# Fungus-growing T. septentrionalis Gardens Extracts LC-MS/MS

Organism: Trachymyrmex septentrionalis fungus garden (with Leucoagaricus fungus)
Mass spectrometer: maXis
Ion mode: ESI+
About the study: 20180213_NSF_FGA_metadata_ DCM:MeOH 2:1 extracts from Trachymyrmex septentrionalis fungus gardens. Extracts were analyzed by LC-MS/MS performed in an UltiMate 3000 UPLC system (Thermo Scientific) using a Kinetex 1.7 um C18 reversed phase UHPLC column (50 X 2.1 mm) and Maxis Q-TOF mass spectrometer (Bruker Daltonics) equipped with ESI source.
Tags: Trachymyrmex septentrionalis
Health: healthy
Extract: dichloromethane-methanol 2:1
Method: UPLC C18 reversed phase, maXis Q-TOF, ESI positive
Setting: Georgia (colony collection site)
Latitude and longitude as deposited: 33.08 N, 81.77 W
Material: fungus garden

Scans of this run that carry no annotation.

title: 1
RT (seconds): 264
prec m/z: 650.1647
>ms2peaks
397.253 (19.8)
283.170 (14.5)
265.165 (18.7)
262.125 (16.2)
221.145 (23.6)
209.121 (15.0)
193.114 (18.4)
188.105 (24.8)
177.116 (77.1)
166.085 (13.8)
155.097 (15.2)
147.042 (13.8)
144.079 (41.7)
134.100 (14.5)
133.087 (100.0)
124.082 (15.8)
115.075 (15.5)
102.068 (37.4)

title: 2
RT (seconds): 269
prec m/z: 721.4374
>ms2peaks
459.288 (8.8)
236.058 (7.9)
221.141 (32.7)
199.120 (7.5)
178.115 (9.4)
177.112 (60.2)
175.095 (12.7)
170.029 (9.0)
168.105 (7.5)
166.094 (19.2)
155.097 (14.6)
146.093 (17.4)
144.077 (10.1)
142.089 (7.5)
133.086 (100.0)
124.080 (18.3)
117.093 (15.8)
102.069 (22.6)

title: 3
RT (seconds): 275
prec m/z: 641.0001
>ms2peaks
640.996 (21.2)
636.927 (13.5)
604.021 (19.9)
603.032 (25.9)
602.023 (100.0)
540.006 (17.9)
518.000 (20.5)
437.234 (13.3)
322.135 (14.9)
240.109 (13.0)
221.132 (20.7)
177.115 (23.3)
156.102 (19.1)
146.099 (18.8)
133.087 (87.8)
124.079 (13.8)
115.072 (20.6)
102.068 (13.7)

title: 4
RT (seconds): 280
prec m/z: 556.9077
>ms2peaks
419.227 (16.6)
408.476 (33.2)
391.161 (16.1)
337.171 (21.1)
275.092 (17.0)
265.163 (22.7)
262.131 (27.3)
249.063 (16.6)
233.072 (21.4)
219.116 (15.4)
177.116 (23.5)
174.071 (16.8)
147.070 (26.0)
146.094 (33.7)
133.085 (100.0)
131.066 (26.8)
124.082 (55.0)
102.068 (35.1)

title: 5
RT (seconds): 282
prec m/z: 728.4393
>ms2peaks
442.927 (15.8)
397.255 (15.3)
331.852 (18.1)
287.153 (19.5)
265.164 (45.5)
230.147 (22.3)
220.064 (18.2)
219.123 (24.9)
199.128 (16.9)
190.117 (16.4)
177.111 (54.0)
175.086 (18.5)
166.089 (18.9)
162.117 (16.1)
155.097 (20.2)
146.093 (19.5)
135.148 (18.5)
133.086 (100.0)

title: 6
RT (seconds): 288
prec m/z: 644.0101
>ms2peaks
644.005 (100.0)
640.007 (17.4)
637.992 (20.4)
622.032 (16.8)
604.035 (18.3)
602.031 (89.9)
583.045 (14.9)
460.993 (20.6)
455.999 (17.0)
407.200 (14.9)
321.036 (15.5)
289.956 (14.9)
259.971 (20.2)
191.960 (15.1)
177.117 (21.4)
176.039 (17.9)
148.025 (18.9)
102.063 (22.5)

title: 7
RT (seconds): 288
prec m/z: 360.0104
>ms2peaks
344.002 (11.9)
336.869 (6.6)
321.083 (15.3)
299.031 (9.5)
291.101 (5.1)
258.178 (9.7)
223.136 (10.0)
222.154 (12.2)
214.908 (10.5)
194.903 (12.6)
163.071 (11.7)
162.127 (100.0)
143.018 (4.9)
111.060 (18.8)
108.092 (17.2)

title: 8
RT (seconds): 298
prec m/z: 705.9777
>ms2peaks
705.969 (11.3)
644.174 (9.9)
644.008 (100.0)
602.015 (23.4)
581.058 (11.7)
572.897 (12.0)
568.712 (11.7)
563.493 (17.2)
538.006 (12.2)
533.947 (10.1)
412.201 (12.7)
400.865 (13.6)
354.812 (9.9)
350.175 (12.6)
251.089 (12.7)
189.113 (17.0)
158.056 (15.9)
133.083 (19.3)

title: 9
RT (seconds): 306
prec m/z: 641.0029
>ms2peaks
603.026 (12.7)
602.025 (100.0)
599.961 (8.0)
592.479 (7.5)
585.901 (7.9)
541.997 (7.5)
538.005 (10.8)
438.965 (8.1)
437.139 (7.4)
436.738 (8.4)
427.000 (8.3)
388.973 (7.4)
386.141 (8.3)
324.117 (9.9)
322.764 (7.6)
295.057 (7.7)
194.862 (8.0)
115.070 (9.4)

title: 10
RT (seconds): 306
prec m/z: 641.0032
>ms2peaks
625.293 (17.3)
603.032 (24.7)
602.025 (100.0)
539.734 (15.5)
534.247 (17.5)
528.959 (15.8)
478.658 (17.1)
442.198 (14.7)
432.129 (21.2)
381.077 (14.2)
331.062 (15.5)
329.952 (17.9)
313.154 (17.5)
298.205 (19.7)
146.099 (16.4)
143.087 (15.8)
133.086 (17.1)
125.060 (21.7)

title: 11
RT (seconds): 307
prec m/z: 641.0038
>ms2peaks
641.004 (23.7)
637.969 (9.4)
602.018 (100.0)
601.962 (10.7)
577.735 (10.4)
540.006 (19.9)
539.280 (8.9)
495.269 (11.3)
428.462 (8.8)
418.331 (8.6)
386.719 (8.5)
353.133 (8.8)
300.966 (12.7)
249.160 (10.2)
228.988 (10.0)
177.110 (8.3)
173.101 (17.1)
147.077 (8.2)

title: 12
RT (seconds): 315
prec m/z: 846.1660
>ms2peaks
831.591 (7.0)
717.591 (9.4)
703.693 (6.7)
670.841 (6.3)
651.051 (8.5)
646.000 (19.0)
645.020 (14.5)
645.003 (13.7)
644.072 (9.2)
644.006 (100.0)
588.789 (6.2)
477.272 (6.5)
309.127 (5.7)
227.159 (7.3)
225.149 (36.9)
223.176 (9.9)
186.876 (8.6)
159.065 (6.2)
